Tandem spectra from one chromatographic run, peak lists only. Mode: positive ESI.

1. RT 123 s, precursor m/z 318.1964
155.030 = 57.8, 178.055 = 54.4, 188.071 = 51.1, 205.098 = 51.1, 212.146 = 51.1, 220.083 = 58.9, 227.017 = 56.7, 251.104 = 54.4, 263.088 = 53.3, 271.159 = 61.1, 277.100 = 53.3, 311.814 = 58.9, 312.869 = 56.7, 316.217 = 100.0

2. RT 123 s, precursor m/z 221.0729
130.067 = 100.0, 144.962 = 52.3, 157.820 = 63.1, 159.098 = 64.6, 162.097 = 67.7, 170.084 = 64.6, 173.006 = 61.5, 177.204 = 78.5, 184.110 = 83.1, 189.025 = 83.1, 193.039 = 69.2, 201.070 = 69.2, 202.051 = 69.2, 211.043 = 93.8

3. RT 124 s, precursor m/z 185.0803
97.962 = 22.4, 108.076 = 22.4, 110.978 = 35.5, 111.047 = 34.9, 113.964 = 32.2, 125.053 = 27.6, 153.057 = 56.6, 155.102 = 30.3, 165.088 = 41.5, 167.100 = 36.8, 169.090 = 23.7, 170.019 = 29.6, 183.096 = 53.3, 185.078 = 100.0

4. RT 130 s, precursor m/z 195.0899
81.892 = 46.4, 101.936 = 45.4, 109.094 = 42.3, 125.961 = 34.0, 148.962 = 49.5, 161.100 = 19.6, 164.983 = 42.3, 174.991 = 38.1, 182.053 = 50.5, 193.083 = 39.2, 195.088 = 100.0

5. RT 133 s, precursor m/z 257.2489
94.114 = 40.5, 102.983 = 37.9, 153.133 = 37.9, 175.083 = 37.9, 182.152 = 36.2, 185.184 = 40.5, 203.127 = 50.9, 215.189 = 40.5, 216.037 = 54.3, 217.088 = 41.4, 223.099 = 36.2, 237.222 = 65.5, 239.151 = 44.0, 257.250 = 100.0

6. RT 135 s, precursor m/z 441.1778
110.072 = 26.1, 167.073 = 22.0, 205.041 = 22.6, 223.103 = 24.1, 237.072 = 29.2, 253.094 = 26.1, 271.021 = 23.6, 324.110 = 23.6, 363.149 = 26.7, 366.693 = 26.1, 393.161 = 22.6, 405.161 = 29.2, 420.229 = 31.8, 441.172 = 100.0

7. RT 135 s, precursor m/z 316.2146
102.091 = 21.9, 152.036 = 21.9, 159.112 = 31.2, 182.055 = 22.8, 185.076 = 25.7, 209.078 = 24.5, 210.084 = 36.7, 228.101 = 21.9, 228.131 = 23.2, 252.155 = 21.9, 263.091 = 38.4, 265.146 = 33.8, 282.108 = 24.0, 316.213 = 100.0

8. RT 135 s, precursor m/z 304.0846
110.069 = 17.2, 137.059 = 100.0, 171.126 = 17.5, 183.107 = 18.3, 259.070 = 20.5, 259.101 = 23.9, 260.969 = 17.2, 268.067 = 18.3, 270.072 = 20.5, 273.108 = 19.8, 285.108 = 17.2, 287.148 = 20.9, 288.161 = 18.3, 302.144 = 20.2

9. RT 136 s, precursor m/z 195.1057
107.048 = 36.0, 125.059 = 57.7, 133.038 = 41.4, 148.104 = 51.4, 151.034 = 46.9, 172.044 = 24.3, 173.129 = 50.4, 177.005 = 43.2, 179.071 = 81.1, 180.090 = 43.2, 182.064 = 42.3, 193.084 = 100.0, 193.113 = 34.2

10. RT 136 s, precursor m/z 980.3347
196.974 = 18.7, 274.087 = 19.6, 292.920 = 32.4, 293.104 = 21.5, 321.696 = 21.9, 369.075 = 19.6, 501.160 = 100.0, 502.160 = 62.1, 526.256 = 20.5, 563.061 = 21.5, 566.992 = 20.5, 750.206 = 21.0, 790.018 = 22.8, 922.224 = 34.3

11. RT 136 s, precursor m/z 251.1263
116.073 = 10.7, 151.095 = 9.6, 151.117 = 8.2, 154.092 = 8.9, 159.161 = 8.2, 192.025 = 9.4, 199.074 = 8.2, 217.139 = 8.4, 229.070 = 9.4, 243.135 = 10.7, 246.061 = 9.0, 249.122 = 11.8, 249.161 = 16.4, 251.125 = 100.0

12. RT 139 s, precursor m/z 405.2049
171.001 = 50.0, 204.124 = 42.4, 261.162 = 43.2, 270.147 = 49.1, 285.169 = 44.9, 288.286 = 46.6, 349.033 = 41.5, 357.166 = 46.6, 383.864 = 49.1, 389.364 = 41.5, 398.200 = 48.3, 399.047 = 42.4, 403.130 = 100.0, 403.692 = 47.5

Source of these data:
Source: Homo sapiens
Acquired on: maXis
Study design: Skin swabs from many body sites of two healthy volunteers were analysed by LC-MS/MS to map the molecular composition of the skin surface in 3D. Beauty products used by the subjects and blanks are also included.
Preparation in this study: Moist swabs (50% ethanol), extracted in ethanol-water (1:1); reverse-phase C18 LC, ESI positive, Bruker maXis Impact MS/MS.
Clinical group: healthy
Material: skin swab
Method: electrospray ionization (positive), C18 reverse phase, maXis Impact
Extract: ethanol-water (1:1)
Title: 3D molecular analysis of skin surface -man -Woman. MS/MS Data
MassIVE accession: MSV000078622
